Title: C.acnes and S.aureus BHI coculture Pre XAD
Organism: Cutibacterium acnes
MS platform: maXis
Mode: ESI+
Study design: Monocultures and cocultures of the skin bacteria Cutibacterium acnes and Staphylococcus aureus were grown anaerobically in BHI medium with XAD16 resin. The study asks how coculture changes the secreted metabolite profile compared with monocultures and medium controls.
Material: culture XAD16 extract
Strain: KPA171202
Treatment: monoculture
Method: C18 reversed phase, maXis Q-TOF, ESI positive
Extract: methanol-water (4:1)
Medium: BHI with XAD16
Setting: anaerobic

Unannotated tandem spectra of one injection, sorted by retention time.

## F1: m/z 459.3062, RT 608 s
strong (>30%): 459.3092
medium (5-30%): 401.2263 402.2236 457.3515
weak (<5%): 102.0493 136.0540 238.1447 289.0982 290.1005 311.1426 315.1855 319.1161 345.1648 346.1607

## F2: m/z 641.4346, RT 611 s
strong (>30%): 175.1340 280.1574 389.2576 563.3716 641.4346
medium (5-30%): 186.1224 233.1730 234.1533 278.1463 281.1623 291.2095 313.1997 331.2099 390.2562 447.2910 448.2953 505.3381 506.3434 545.3751 564.3743 621.4077 639.4354

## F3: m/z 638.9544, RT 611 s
strong (>30%): 117.0926 175.1333 233.1745 234.1503 280.1526 313.1968 331.2114 371.2402 389.2523 445.2834 447.2921 448.2935 505.3299 506.3351 563.3795 621.4255 637.4100
medium (5-30%): 197.1187 255.1602 302.2133 335.2153 390.2580

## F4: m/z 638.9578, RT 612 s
strong (>30%): 117.0910 175.1355 233.1733 280.1526 313.2013 389.2496 447.2952 448.2972 477.3197 505.3347 563.3732
medium (5-30%): 118.0925 157.1245 186.1236 273.1960 278.1377 281.1616 331.2092 506.3455 561.3493 564.3728 621.4202

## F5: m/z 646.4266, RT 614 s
strong (>30%): 280.1527 403.2054 586.4081 646.4294
medium (5-30%): 132.1019 174.9735 216.1384 234.1502 244.1288 262.1425 298.1671 347.1482 404.2111 414.2685 459.2675 472.2717 474.2792 515.3312 534.3050 587.4166 587.5512 644.3998

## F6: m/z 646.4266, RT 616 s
strong (>30%): 347.1396 403.2038 459.2638 515.3273 646.4296
medium (5-30%): 132.0980 174.1333 223.0974 234.1545 262.1465 280.1530 291.0834 298.1660 348.1498 404.2081 460.2653 474.2832 516.3348 534.2983 586.4106 587.4093 588.4164

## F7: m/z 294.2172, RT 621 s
strong (>30%): 125.0693 221.1664 247.1428 249.1595 250.1611 294.2201
medium (5-30%): 134.0991 135.0976 137.0699 138.0754 151.0876 160.0656 162.0966 180.1022 180.1403 191.0806 193.1366 222.1669 222.2198 237.1258 254.2872 292.1981

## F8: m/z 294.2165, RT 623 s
strong (>30%): 221.1647 249.1611 294.2188
medium (5-30%): 124.0770 134.0932 137.0701 137.0964 162.0938 165.1044 172.0901 181.1152 191.1182 192.1159 193.1338 215.9990 237.1204 238.1222 247.1441 248.1469 248.2055 250.1598 254.1422

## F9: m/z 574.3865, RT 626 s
strong (>30%): 574.3876
medium (5-30%): 105.0713 123.1163 151.0406 157.1212 164.1041 175.1323 188.0901 195.0651 197.0791 215.1670 224.0655 229.1229 240.0701 241.0679 255.1537 411.2586 417.2196 429.2765 545.3704 553.3625 572.0313

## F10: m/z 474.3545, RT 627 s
strong (>30%): 474.3547
medium (5-30%): 250.1044 312.1944 362.2283 363.2271 432.2017 471.3665 472.3666
weak (<5%): 109.1043 122.0254 147.0902 155.0698 156.0730 197.0826 241.1503 269.1824 294.1702 305.1377 307.1427 364.2323 365.1919 414.1973

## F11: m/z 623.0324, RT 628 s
strong (>30%): 477.9882 540.0033 558.0142 623.0298
medium (5-30%): 287.9481 289.9413 331.9534 351.9590 353.9538 393.9689 413.9747 415.9714 455.9850 457.9823 475.9919 541.0073
weak (<5%): 269.9354 290.9252 329.9571 373.9624 395.9650 559.0198

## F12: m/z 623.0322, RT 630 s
strong (>30%): 477.9891 540.0061 558.0165 623.0324
medium (5-30%): 289.9427 331.9540 351.9592 393.9712 413.9758 415.9726 455.9878 457.9851 475.9938 478.9909 541.0112
weak (<5%): 269.9376 287.9473 290.9280 333.9493 353.9536 395.9680 559.0225

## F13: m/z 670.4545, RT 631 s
strong (>30%): 281.2924 282.2784 299.3053 537.5319 670.4581
medium (5-30%): 117.0915 132.1011 175.1327 233.1790 234.1801 283.2941 300.3065 331.2059 336.1420 371.2322 389.2513 392.2055 447.2921 505.3349 538.5376 563.3657 621.4224

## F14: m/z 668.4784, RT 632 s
strong (>30%): 282.2820 299.3052 389.2502 447.2939 505.3366 537.5355
medium (5-30%): 117.0933 157.1249 175.1301 233.1762 234.1813 251.1900 281.2969 291.2162 300.3074 313.2004 503.3195 538.5383 563.3796 564.3833 621.4213 622.4234

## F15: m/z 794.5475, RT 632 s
strong (>30%): 551.3322 607.3862 608.3934 663.4578 664.4553
medium (5-30%): 109.0517 121.0327 189.1607 199.0981 351.1427 360.1382 440.2083 495.2605 496.2760 552.3355 553.3442 609.4031 731.5806 790.5300 792.5358

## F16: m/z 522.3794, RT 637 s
strong (>30%): 149.0228
medium (5-30%): 132.1011 150.0275 167.0362
weak (<5%): 111.1198 118.0898 127.0377 127.0546 130.0891 133.0658 136.0668 169.1356 213.1617 223.0638 266.2845 270.2613 279.1567 335.0818 347.0471 441.8285

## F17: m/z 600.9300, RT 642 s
strong (>30%): 115.0749 157.1230
medium (5-30%): 117.0945 132.0994 158.1243 175.1287 177.1143 215.1642 216.1701 233.1785 273.2023 313.1964 330.1515 331.2490 349.2544 353.2383 371.2421 411.2704 429.2717 469.3139 488.3358 558.0217

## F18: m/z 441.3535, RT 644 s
strong (>30%): 441.3529
weak (<5%): 102.0861 179.0676 281.1819 284.2606

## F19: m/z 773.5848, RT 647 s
strong (>30%): 219.1741 773.5832
medium (5-30%): 125.0581 132.1071 159.1187 163.1136 176.0639 220.1748 269.1284 299.0716 413.3149 423.2620 509.3315 511.3477 755.3588
weak (<5%): 119.0843 223.0806 225.0382 282.2828 285.0042 352.1684

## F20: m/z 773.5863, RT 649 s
strong (>30%): 219.1745 773.5863
medium (5-30%): 163.1160 175.9816 220.1832 509.3401
weak (<5%): 218.1332 235.1160 237.1113 283.1829 716.4882 770.5386 771.4950

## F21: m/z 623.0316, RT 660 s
strong (>30%): 477.9882 540.0070 558.0172 623.0305
medium (5-30%): 247.9307 269.9322 274.9300 289.9437 329.9597 331.9546 351.9615 391.9728 393.9727 413.9771 415.9703 416.9589 455.9883 457.9832 475.9916 541.0135
weak (<5%): 125.9938 395.9703

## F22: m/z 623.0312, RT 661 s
strong (>30%): 477.9874 540.0052 558.0157 623.0301
medium (5-30%): 125.9911 287.9472 289.9410 291.9396 331.9540 351.9591 353.9620 393.9679 413.9772 415.9721 455.9856 457.9846 475.9922 541.0070 559.0222
weak (<5%): 290.9261 349.9614 395.9685

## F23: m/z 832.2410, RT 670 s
strong (>30%): 167.0558 239.0937 299.0616 355.0696 359.0265
medium (5-30%): 221.0869 225.0434 240.0949 241.0921 281.0513 285.0110 300.0602 301.0581 303.0187 356.0692 357.0664 360.0220 415.0368 418.9973 429.0880 430.0903 503.1014

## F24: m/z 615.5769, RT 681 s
strong (>30%): 615.5797
medium (5-30%): 242.0719 329.2400 410.2091

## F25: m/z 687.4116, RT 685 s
strong (>30%): 687.4153
medium (5-30%): 481.2527 645.3699 685.4302
weak (<5%): 145.0507 249.0166 356.0634 437.1813 685.3086

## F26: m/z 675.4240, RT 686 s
strong (>30%): 675.4209
weak (<5%): 114.0691 149.0954 190.0106 458.4134 558.3020 673.4929

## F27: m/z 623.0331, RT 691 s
strong (>30%): 477.9877 540.0063 558.0142 623.0302
medium (5-30%): 269.9380 287.9453 289.9435 331.9507 351.9551 353.9541 373.9710 391.9725 393.9735 411.9766 413.9771 415.9702 455.9939 457.9797 475.9859 478.9843 541.0101 559.0155

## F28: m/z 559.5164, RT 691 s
strong (>30%): 559.5159
medium (5-30%): 126.0541 149.1349 164.9386 179.0691 239.1246 398.1942
weak (<5%): 133.1054 268.2671

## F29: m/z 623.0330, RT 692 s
strong (>30%): 477.9873 540.0076 623.0315
medium (5-30%): 267.9410 287.9489 288.9341 289.9464 291.9338 331.9539 349.9647 351.9554 353.9564 393.9713 413.9756 415.9727 416.9589 455.9931 475.9915 478.9829 541.0094 558.0175 621.4136

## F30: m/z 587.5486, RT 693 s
strong (>30%): 587.5480
weak (<5%): 135.9735 208.0848 211.0591 255.1113 255.9796 323.1695 558.0364 585.4091

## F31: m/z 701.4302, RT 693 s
strong (>30%): 701.4289
weak (<5%): 298.2828 359.0233 452.3167 508.4721

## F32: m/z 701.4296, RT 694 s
strong (>30%): 701.4291
weak (<5%): 176.0651 177.0534 226.0655 299.0617 395.2409 483.1886

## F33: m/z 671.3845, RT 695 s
strong (>30%): 671.3839
medium (5-30%): 132.1016 153.0497 156.1254 185.1320 192.0651 212.0592 225.0793 283.2817 669.3765

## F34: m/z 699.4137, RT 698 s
strong (>30%): 699.4146
medium (5-30%): 123.0859 132.1011 132.9920 243.1003 396.1861 507.4211 697.3619

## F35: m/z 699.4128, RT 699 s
strong (>30%): 699.4122
medium (5-30%): 225.0427 225.2262 280.1603 341.1493 511.2675 541.2214 610.9571 623.4146 656.3008

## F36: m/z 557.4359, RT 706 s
strong (>30%): 557.4380
medium (5-30%): 199.9844 204.0772 225.0576 375.0282 555.4268 555.4736

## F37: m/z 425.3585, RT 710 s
strong (>30%): 425.3627
medium (5-30%): 156.1057 183.0633 205.0360 223.0821 237.0905 258.0875 323.2347 363.3431 367.0812 423.2735

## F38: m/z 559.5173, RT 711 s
strong (>30%): 557.4368 559.5167
medium (5-30%): 129.0979 136.0589 176.0598 213.0870 519.1481 557.3812

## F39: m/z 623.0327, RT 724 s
strong (>30%): 456.0001 540.0103 558.0195 623.0340
medium (5-30%): 125.9927 183.0616 227.9887 287.9536 311.0165 331.9541 333.9603 351.9586 353.9555 391.9918 393.9844 413.9725 415.9737 457.9834 475.9953 477.9910 478.9854 541.0093

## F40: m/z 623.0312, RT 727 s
strong (>30%): 393.9712 477.9880 540.0115 558.0173 623.0353
medium (5-30%): 106.0477 125.9901 269.9430 270.9463 289.9513 311.9494 319.1912 331.9514 351.9583 413.9757 415.9794 455.9897 457.9857 475.9865 540.9932 560.0290 621.4102

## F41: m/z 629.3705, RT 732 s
strong (>30%): 629.3722
medium (5-30%): 176.0646 181.0859 229.1610 320.1750 355.1606 445.3862 627.3649
weak (<5%): 559.5019

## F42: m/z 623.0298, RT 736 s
strong (>30%): 331.9519 351.9596 477.9950 540.0050 623.0272
medium (5-30%): 103.0074 163.9456 248.9775 287.9512 333.0059 393.9768 413.9734 414.9600 415.9683 439.2187 455.9889 475.9959 479.3224 487.0668 557.8268 558.0171 621.3981

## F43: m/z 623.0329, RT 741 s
strong (>30%): 331.9488 475.9947 540.0101 623.0350
medium (5-30%): 208.9685 255.1252 267.9446 287.9427 393.9624 395.9833 413.9785 415.9788 416.9653 455.9915 457.9854 477.9895 478.9817 541.0092 558.0211 559.0181 621.3341 621.4007

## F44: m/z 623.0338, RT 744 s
strong (>30%): 393.9668 477.9897 539.9988 623.0291
medium (5-30%): 123.0132 154.9733 176.0672 221.1158 245.9394 309.1621 310.0131 331.1360 349.9599 354.9335 413.9757 415.9652 455.9740 475.9903 478.9850 541.0105 558.0182 620.2611

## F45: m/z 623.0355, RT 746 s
strong (>30%): 540.0035 623.0356
medium (5-30%): 99.0097 118.0865 169.9573 175.0324 185.0968 246.9146 287.9468 329.9586 332.9547 351.9666 354.9650 391.9799 393.9666 415.9773 455.9824 475.9931 477.9878 540.9995 558.0146 620.4315

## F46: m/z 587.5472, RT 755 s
strong (>30%): 587.5469
medium (5-30%): 251.0312 474.3232 530.3796
weak (<5%): 210.0480 217.0277 317.2495 379.0526 419.2454 585.5233

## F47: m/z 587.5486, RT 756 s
strong (>30%): 474.3149 587.5458
medium (5-30%): 271.1039 418.2493 419.2707 475.3107 530.3735 531.3694 532.3812
weak (<5%): 176.0689 203.0290 227.1754 250.0558 264.1623

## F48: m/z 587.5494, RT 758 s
strong (>30%): 418.2483 474.3140 587.5522
medium (5-30%): 362.1913 419.2495 475.3214 530.3773 531.3834 558.0133
weak (<5%): 163.0800 252.0306 343.1186 410.1002 476.3201

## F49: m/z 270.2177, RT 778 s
strong (>30%): 168.1032 225.1597 226.1462
medium (5-30%): 123.1110 140.1044 141.0958 167.1158 169.0845 169.1055 173.0842 179.1195 207.1474 213.1088 224.1286 225.1174 227.1638 230.1376
weak (<5%): 126.0919 148.0848 208.1298 208.1596 231.1217

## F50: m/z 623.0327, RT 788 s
strong (>30%): 477.9903 540.0067 623.0326
medium (5-30%): 287.9479 329.9572 331.9543 351.9595 353.9563 393.9697 413.9772 415.9741 455.9888 475.9956 541.0083 558.0186
weak (<5%): 289.9428 290.9276 309.9547 333.9529 395.9717 416.9565 457.9875

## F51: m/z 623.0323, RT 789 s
strong (>30%): 477.9897 540.0071 558.0180 623.0330
medium (5-30%): 287.9471 289.9431 290.9289 331.9534 351.9628 393.9716 395.9693 413.9784 415.9743 455.9898 457.9827 475.9931 478.9893 541.0092 559.0209
weak (<5%): 269.9372 352.9469 373.9678

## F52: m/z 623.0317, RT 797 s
strong (>30%): 477.9896 540.0069 558.0170 623.0319
medium (5-30%): 269.9368 289.9441 331.9535 351.9599 353.9561 393.9716 395.9672 413.9771 415.9719 455.9883 457.9840 475.9940 541.0089
weak (<5%): 290.9269 329.9577 373.9656 478.9888 559.0182

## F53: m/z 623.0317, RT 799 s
strong (>30%): 477.9893 540.0061 558.0163 623.0319
medium (5-30%): 289.9427 331.9539 351.9587 373.9637 393.9702 413.9756 415.9718 455.9875 457.9818 475.9944 541.0081
weak (<5%): 287.9462 291.9374 333.9476 353.9554 395.9673 478.9926 559.0181

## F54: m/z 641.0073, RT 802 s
strong (>30%): 136.0753 602.0229 622.0277
medium (5-30%): 120.0790 129.1018 134.1020 147.0752 181.0733 196.0230 245.1132 283.0266 403.4312 427.1977 436.2297 481.9647 515.8422 553.1835 588.8260 601.7432 617.2606 623.0437 624.3793

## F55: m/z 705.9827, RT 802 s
strong (>30%): 644.0134
medium (5-30%): 512.3272 622.0219 645.0187 646.0055 705.9733
weak (<5%): 186.1319 357.9882 365.8220 500.0102 524.9368 532.4833 540.7233 544.8455 568.9606 578.2506 583.0333 602.0094 648.7011 652.2271 664.9188 687.2667

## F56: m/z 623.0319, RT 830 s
strong (>30%): 477.9894 540.0061 558.0158 623.0317
medium (5-30%): 289.9432 331.9536 351.9608 393.9697 413.9770 415.9725 455.9874 457.9826 475.9938 478.9864 541.0085
weak (<5%): 269.9373 287.9476 353.9545 395.9682 559.0175

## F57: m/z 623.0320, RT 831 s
strong (>30%): 477.9899 540.0063 558.0167 623.0312
medium (5-30%): 289.9427 331.9534 351.9593 393.9704 413.9774 415.9735 455.9871 457.9828 475.9932 541.0080
weak (<5%): 269.9370 287.9471 290.9274 329.9588 333.9493 353.9545 395.9674 478.9876
